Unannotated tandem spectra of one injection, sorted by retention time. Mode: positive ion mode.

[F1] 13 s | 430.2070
           m/z    intensity %
      430.2062            100
      336.8070              5
      313.1792              7
      313.0497             10
      312.1797             74
      299.0663              6
      283.0401              7
      277.0887             11
      195.1535              5
      194.1481             12
      176.0299              7
      164.9182             10
      158.0156              6
       98.9181              9

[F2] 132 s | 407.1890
           m/z    intensity %
      280.8015             11
      267.0858             10
      261.9066             11
      227.9209             15
      227.1982             10
      217.0954              9
      216.0901             11
      215.0868            100
      204.9992              9
      183.0565             21
      172.9435             12
      167.9735             10
      159.0043             10
      126.0545             11

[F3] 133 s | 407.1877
           m/z    intensity %
      369.0123              8
      344.9185              7
      338.9452              8
      309.0853              7
      250.9569              9
      219.0272              9
      216.0946             10
      215.1258             10
      215.0880            100
      185.0918             10
      183.0583             14
      146.0638             10
      134.9579              7
      109.1138              8

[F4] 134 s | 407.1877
           m/z    intensity %
      363.2495              8
      290.9958              8
      268.9115              8
      263.0113              9
      258.9937             10
      236.8817              8
      216.0871             18
      215.0867            100
      209.0810              8
      205.0563             11
      183.0595             30
      171.0639              9
      137.1327              9
      135.0294              8

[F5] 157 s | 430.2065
           m/z    intensity %
      430.2048            100
      351.1562              7
      326.9468              6
      313.1850             14
      312.1802             71
      286.1435              8
      284.1529              7
      277.1297              7
      260.9555              7
      244.8692              7
      237.2828              7
      194.1514             22
      162.1255              7
       48.9086              6

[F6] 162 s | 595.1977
           m/z    intensity %
      385.6776              8
      311.2524             10
      311.1095             13
      310.0935             15
      309.0932            100
      297.0908              8
      291.0774             12
      278.0736             10
      277.0675             12
      272.2700              8
      175.0651             10
      161.1928              8
      161.0169              8
      106.0581              8

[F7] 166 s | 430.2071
           m/z    intensity %
      430.2064            100
      314.1880              3
      313.2287              5
      313.1830             20
      312.2324              7
      312.1787             91
      284.1516              4
      195.1552              4
      194.1517             12

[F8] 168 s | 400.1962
           m/z    intensity %
      400.1965            100
      353.1891             14
      283.1689             18
      282.2065             13
      282.1692             70
      236.1235             13
      233.0666             13
      176.1134             14
      164.1405             45
      142.9453             14
      140.0799             15
      137.0582             13
      112.0487             13
       81.0703             13

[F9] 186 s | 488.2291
           m/z    intensity %
      488.2296            100
      399.2482              4
      371.2209              4
      370.2022             26
      369.2072             10
      350.1216              4
      290.0915              4
      288.7827              4
      246.1340              4
      244.0209              4
      219.0362              4
      204.0018              4
      181.0814              4
      114.0526              4

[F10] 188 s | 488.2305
           m/z    intensity %
      488.2277            100
      455.2771              6
      371.2034             11
      370.2037             35
      369.2100              8
      360.2025              6
      343.1523              6
      320.9396              6
      274.1001              6
      213.0696              6
      173.0745              6
      161.0944              6
      151.0452              7
      146.0831              7

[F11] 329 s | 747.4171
           m/z    intensity %
      507.2632              6
      427.7483              6
      425.7381             10
      425.3055             11
      424.3155             30
      423.3114            100
      372.7354              6
      369.7787              6
      331.2604              9
      316.7769              7
      307.1037              6
      256.8156              7
      180.1437              7
      115.0377              6

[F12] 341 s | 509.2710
           m/z    intensity %
      509.2687            100
      391.2428             16
      337.1979             14
      279.1252             11
      271.1360             13
      219.0535             12
      205.1958             12
      185.0970             13
      159.0821             12
      147.0794             11
      142.9453             12
      141.0172             12
      131.0718             17
      129.0405             13

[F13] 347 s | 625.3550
           m/z    intensity %
      625.3494             69
      609.3484             31
      608.3508             52
      607.4042             24
      607.3466            100
      589.1553             13
      567.1453             13
      426.0864             12
      390.1334             19
      223.0228             12
      211.1529             13
      157.0652             12
      136.0872             12
      104.1059             13

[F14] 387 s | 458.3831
           m/z    intensity %
      458.3821            100
      430.1791             10
      419.1556              8
      347.0483             10
      323.0227              8
      315.1187              9
      305.0307             11
      218.1396             10
      125.0301              9
      105.0573             11
       97.0951             11
       95.0815              8
       79.0533             11
       70.9775              9

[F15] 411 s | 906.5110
           m/z    intensity %
      906.5113            100
      656.8746             11
      627.3282             11
      621.2933             13
      569.6959             12
      536.3268             12
      513.3077             12
      499.2987             12
      362.2733             11
      291.0710             12
      191.0320             12
      190.0551             11
      186.0154             12
      115.0740             14

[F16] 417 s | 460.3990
           m/z    intensity %
      460.4011            100
      423.2559             10
      314.1314              8
      312.1580              9
      266.2648              9
      236.1555              9
      215.9228              9
      191.1802             10
      181.1001             11
      179.0327              8
      145.0973              9
      130.0701              9
      116.0762             13
      105.0757             15

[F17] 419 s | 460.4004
           m/z    intensity %
      460.3980            100
      458.2342             11
      425.2992             10
      423.8000             10
      361.7889             12
      305.0655             12
      282.8376             13
      259.0420             12
      236.1424             11
      231.1316             10
      174.9495             10
      152.0020             11
      111.0536             12
       97.0651             11

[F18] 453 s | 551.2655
           m/z    intensity %
      551.2625            100
      534.2558             10
      533.2599             15
      495.2789             12
      461.2677             14
      461.2371             14
      460.2354             12
      449.2297             11
      301.1202             10
      256.8358             17
      241.1877             11
      237.1371             10
      212.1247             10
       80.9487             10

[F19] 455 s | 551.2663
           m/z    intensity %
      551.2648            100
      534.2546             11
      533.2645             21
      523.2665             25
      495.2819             13
      479.2105             10
      461.2914              8
      461.2385              9
      376.9333              9
      362.6940              8
      270.0644              8
      213.1021              9
      194.9968             10
      111.8556              8

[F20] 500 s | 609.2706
           m/z    intensity %
      609.2711            100
      551.2648             29
      550.2587             46
      537.2139              8
      511.2382              8
      477.2355              9
      329.2266              9
      328.2253             16
      327.2240             79
      254.8218              8
      205.0823              9
      184.8839              8
      146.0280              9
      124.0032              9

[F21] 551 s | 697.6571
           m/z    intensity %
      576.5252             15
      429.1703             16
      371.1124             17
      362.3320             19
      361.3263             36
      360.3756             14
      360.3227            100
      300.9654             16
      286.8405             16
      283.8351             16
      152.0047             16
      123.0377             14
      113.0634             13
       81.0687             14

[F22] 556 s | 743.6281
           m/z    intensity %
      743.6306            100
      475.7852             19
      427.7311             15
      425.7441             17
      424.7826             16
      423.7491             15
      422.7763             21
      374.7393             25
      372.7361             20
      370.7399             15
      369.7810             22
      366.8166             15
      256.8192             17
      254.8229             18

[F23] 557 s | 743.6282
           m/z    intensity %
      743.6234            100
      382.3360             11
      381.3273             15
      380.3139             38
      374.7311             16
      372.7361             13
      370.7386             15
      369.7802             23
      367.7828             19
      365.7790             11
      364.8238             11
      258.8193             11
      256.8178             10
      254.8259             12

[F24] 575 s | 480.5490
           m/z    intensity %
      480.5528            100
      434.1972             14
      354.9221             13
      326.3405             14
      310.1145             13
      301.1382             13
      297.2218             12
      262.1457             15
      258.1507             12
      248.9901             13
      228.2309             15
      198.8627             14
      125.1305             16
      111.0748             12

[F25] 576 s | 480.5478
           m/z    intensity %
      480.5465            100
      445.3606             12
      407.1704             11
      293.0960             12
      240.2721             11
      223.0886             12
      218.0520             11
      189.0481             10
      185.0786             15
      183.0908             11
      169.0423             13
      151.0089             13
       95.0836             10
       90.0935             12

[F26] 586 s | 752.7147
           m/z    intensity %
      489.6987             29
      488.6572             42
      486.6695             27
      481.7208             17
      479.1196             15
      434.6891             27
      432.6938            100
      430.6972             51
      429.7362             18
      428.7086             22
      376.7336             24
      374.7343             27
      372.7431             27
      205.1101             15

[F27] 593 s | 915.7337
           m/z    intensity %
      805.4916              9
      686.5537              9
      471.3458             14
      470.3684             32
      470.3357             12
      469.3660            100
      469.3334             49
      370.9475              9
      241.1076              9
      226.9919              8
      211.0665             10
      190.0195             10
      152.0070             11
      130.0226              9

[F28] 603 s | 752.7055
           m/z    intensity %
      490.6503             22
      488.6559             46
      486.6590             30
      485.6931             28
      436.6879             24
      434.6853             35
      432.6925             63
      430.6964            100
      428.6953             21
      427.7318             44
      378.7271             24
      374.7331             44
      254.8216             24
      198.8642             28

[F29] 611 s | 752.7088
           m/z    intensity %
      490.6522             24
      488.6562             53
      486.6578             25
      485.6966             29
      482.7326             20
      434.6858             59
      432.6933            100
      430.6955             89
      429.7335             26
      427.7370             26
      376.7244             33
      374.7274             38
      372.7398             25
      254.8168             21

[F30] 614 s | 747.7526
           m/z    intensity %
      485.6901             24
      483.6988             36
      432.6952             43
      430.6991             70
      428.6997             57
      427.7369             57
      425.7419             69
      376.7336             42
      374.7349             52
      372.7375            100
      370.7382             27
      367.7795             31
      258.8123             33
      256.8211             31

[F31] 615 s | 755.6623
           m/z    intensity %
      490.6516             81
      488.6546            100
      487.6859             27
      486.6563             27
      485.6899             22
      485.6783             22
      436.6791             25
      434.6932             38
      432.6907             64
      430.6919             34
      429.7273             20
      372.7361             38
      258.8123             20
      254.8194             35

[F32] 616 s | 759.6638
           m/z    intensity %
      550.6074             24
      548.6117             43
      546.6153             37
      545.6589             23
      544.6225             31
      490.6512            100
      488.6553             67
      434.6871             35
      432.6966             39
      430.7033             59
      388.7097             21
      374.7339             25
      372.7298             20
      256.8189             34

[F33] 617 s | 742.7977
           m/z    intensity %
      478.7408             22
      425.7397             55
      422.7895             47
      420.8162             22
      420.7840             39
      418.7859             29
      372.7335             59
      371.7729             22
      370.7444             28
      369.7783             45
      367.7822            100
      365.7860             26
      362.8280             43
      233.0237             27

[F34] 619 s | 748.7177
           m/z    intensity %
      486.6735             30
      483.7044             30
      478.7513             24
      432.6895             56
      430.6956            100
      429.7344             27
      428.6983             64
      427.7413             52
      425.7385             41
      376.7319             28
      374.7324             54
      372.7375             61
      371.7746             31
      370.7399             35

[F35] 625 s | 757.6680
           m/z    intensity %
      548.6131             20
      546.6149             35
      545.6453             28
      544.6107             51
      492.6507             51
      490.6519            100
      488.6540             62
      486.6580             39
      436.6826             30
      434.6915             58
      432.6934             55
      430.6926             32
      256.8204             48
      196.8664             26

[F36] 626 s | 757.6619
           m/z    intensity %
      548.6183             26
      546.6153             34
      544.6185             31
      492.6529             33
      490.6508            100
      488.6554             93
      487.6903             26
      434.6926             35
      432.6928             52
      430.6996             29
      428.7061             21
      372.7349             27
      256.8209             32
      254.8197             55

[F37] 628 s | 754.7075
           m/z    intensity %
      490.6521             51
      488.6544             81
      487.6940             26
      486.6540             47
      485.7031             27
      483.6997             30
      434.6888             68
      432.6922            100
      430.6964             78
      428.6998             34
      378.7208             27
      374.7336             29
      372.7384             35
      256.8194             32

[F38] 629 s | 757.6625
           m/z    intensity %
      548.6122             35
      546.6143             47
      543.6504             27
      488.6534            100
      487.6905             25
      434.6890             48
      432.6960             50
      430.6940             47
      428.6987             25
      374.7359             31
      372.7385             33
      370.7400             33
      256.8178             40
      254.8267             27

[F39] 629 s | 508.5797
           m/z    intensity %
      508.5789            100
      427.7211             15
      381.8029             17
      377.1792             16
      337.1056             16
      319.1329             15
      283.1770             14
      220.1554             15
      195.1281             18
      195.0587             16
      161.1272             16
      147.0143             16
      133.0983             18
      127.1462             14

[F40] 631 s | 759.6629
           m/z    intensity %
      548.6052             57
      546.6138             45
      544.6199             20
      494.6642             18
      492.7375             20
      490.6505            100
      488.6570             46
      487.6908             17
      436.6911             44
      434.6884             35
      432.6907             37
      430.6944             32
      256.8174             33
       80.9456             20

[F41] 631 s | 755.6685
           m/z    intensity %
      490.6513             85
      488.6559            100
      486.6577             45
      434.6912             91
      432.6916             81
      430.6957             80
      428.6949             43
      378.7339             25
      376.7288             34
      374.7334             30
      372.7381             33
      370.7404             55
      256.8225             28
      254.8214             33

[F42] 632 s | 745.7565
           m/z    intensity %
      430.6976             40
      428.7747             20
      428.7000             24
      425.7439             38
      423.7452             32
      422.7828             36
      420.7863             22
      374.7343             59
      372.7365            100
      370.7396             55
      369.7798             52
      367.7774             24
      316.7817             22
      256.8210             34

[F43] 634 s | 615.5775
           m/z    intensity %
      615.5754            100
      559.5379             15
      556.3420             16
      543.2352             19
      539.1056             16
      496.9952             16
      394.1365             18
      385.1820             20
      284.2835             22
      255.0516             16
      233.0242             16
      166.0987             22
      124.0893             16
      106.9197             20

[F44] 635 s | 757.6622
           m/z    intensity %
      548.6058             37
      546.6087             32
      544.6151             19
      490.6535            100
      488.6554             80
      486.6553             40
      434.6901             63
      432.6973             31
      430.6922             19
      428.7014             19
      374.7399             26
      355.0720             18
      258.8136             16
      256.8144             19

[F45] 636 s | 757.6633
           m/z    intensity %
      548.6057             18
      546.6182             32
      494.6509             17
      490.6543             51
      488.6528            100
      487.6955             18
      486.6536             24
      436.6834             17
      434.6960             40
      432.6921             24
      430.6942             41
      374.7261             24
      372.7380             21
      256.8198             28

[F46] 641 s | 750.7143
           m/z    intensity %
      488.6562             27
      485.6966             24
      483.6994             32
      434.6885             25
      432.6914             57
      430.6946            100
      429.7345             23
      428.6999             45
      427.7374             26
      376.7306             23
      374.7335             58
      372.7343             60
      370.7347             39
      256.8268             23

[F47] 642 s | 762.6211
           m/z    intensity %
      552.5993             51
      550.6043            100
      548.6124             68
      546.6152             59
      490.6560             58
      488.6546             65
      436.6902             33
      434.6908             52
      432.6977             70
      430.6931             49
      370.7377             53
      314.7822             33
      256.8175             61
      254.8292             50

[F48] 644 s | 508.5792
           m/z    intensity %
      508.5832            100
      492.5431             11
      415.2742             11
      393.2178             12
      354.9963             12
      302.9756             12
      274.2879             12
      196.8203             11
      193.0871             11
      190.0194             11
      185.8852             13
      184.8832             10
      136.0372             18
      101.0577             10

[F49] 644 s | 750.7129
           m/z    intensity %
      486.6561             21
      483.7007             22
      482.7385             26
      480.7362             20
      434.6898             21
      432.6931             95
      430.6961            100
      428.6964             55
      427.7407             33
      425.7414             23
      376.7315             19
      374.7338             42
      372.7371             57
      370.7393             23

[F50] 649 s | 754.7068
           m/z    intensity %
      544.6171             27
      492.6537             27
      490.6512             82
      488.6525             79
      486.6555             46
      485.6954             46
      434.6906             44
      432.6928            100
      430.6910             75
      428.6948             33
      376.7308             25
      372.7340             32
      258.8163             23
      256.8179             30

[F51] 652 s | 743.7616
           m/z    intensity %
      428.7017             45
      427.7378             69
      425.7402             54
      423.7424             52
      374.7334             43
      372.7362             81
      371.7986             41
      371.7737             58
      370.7393            100
      369.7778             61
      367.7838             57
      365.7800             37
      316.7780             57
      314.7832             30

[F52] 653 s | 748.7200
           m/z    intensity %
      485.7023             23
      432.6957             52
      430.6955            100
      429.7356             25
      428.6971             65
      427.7368             34
      425.7392             34
      376.7284             39
      374.7346             78
      372.7392             87
      371.7755             25
      370.7408             45
      369.7771             27
      256.8230             31

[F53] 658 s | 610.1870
           m/z    intensity %
      419.9950             30
      418.9997             36
      357.0702             29
      356.0698             52
      355.0717            100
      300.0591             30
      299.0602             57
      285.0049             61
      281.0544             34
      266.9987             28
      239.0899             51
      167.0534             25
      149.0451             27
      147.0652             42

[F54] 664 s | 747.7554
           m/z    intensity %
      478.7425             24
      432.6938             31
      430.6978            100
      428.6975             46
      427.7393             58
      425.7356             49
      374.7365             75
      372.7373             80
      371.7760             22
      370.7378             41
      366.8130             21
      258.8121             25
      254.8236             26
       80.9452             25

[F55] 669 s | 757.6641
           m/z    intensity %
      548.6096             26
      546.6099             24
      544.6184             20
      490.6528            100
      488.6547             31
      487.6921             15
      486.6552             22
      436.6879             13
      434.6920             24
      432.6885             36
      430.6964             24
      374.7361             16
      372.7392             26
      254.8229             15

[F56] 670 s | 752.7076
           m/z    intensity %
      490.6520             40
      488.6539             67
      487.6951             27
      486.6584             41
      485.6992             28
      434.6887             40
      432.6935             69
      430.6966            100
      428.7032             31
      376.7322             18
      374.7437             36
      372.7356             33
      314.7853             19
      256.8167             30

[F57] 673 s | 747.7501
           m/z    intensity %
      482.7379             18
      481.6970             21
      480.7369             26
      478.7472             33
      432.6943             20
      430.6928            100
      428.6974             67
      427.7378             38
      425.7414             36
      424.7647             17
      422.7868             20
      374.7349             86
      372.7383             90
      370.7383             42

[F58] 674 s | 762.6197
           m/z    intensity %
      552.6135             31
      550.6068             56
      548.6111            100
      546.6121             71
      490.6511             57
      488.6550             53
      486.6613             29
      432.6929             51
      430.6984             42
      372.7373             27
      316.7769             30
      256.8159             42
      254.8226             46
      196.8624             30

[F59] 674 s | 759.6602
           m/z    intensity %
      550.6046             25
      548.6074             67
      546.6078             49
      490.6505            100
      488.6562             56
      436.6891             21
      434.6904             31
      432.6975             47
      430.7006             22
      374.7272             37
      372.7365             35
      312.7850             25
      256.8229             40
      254.8267             25

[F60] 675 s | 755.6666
           m/z    intensity %
      492.6507             36
      490.6509             82
      489.6936             25
      488.6543             96
      487.6911             21
      486.6564             20
      485.6944             18
      436.6866             19
      434.6882             43
      432.6909            100
      430.6956             61
      374.7346             25
      372.7422             19
      254.8209             31

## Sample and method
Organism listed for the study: Porites
Instrument: maXis
Method: maXis QTOF
Data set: Coral Interface Metabolomics
Tags: Coral
Repository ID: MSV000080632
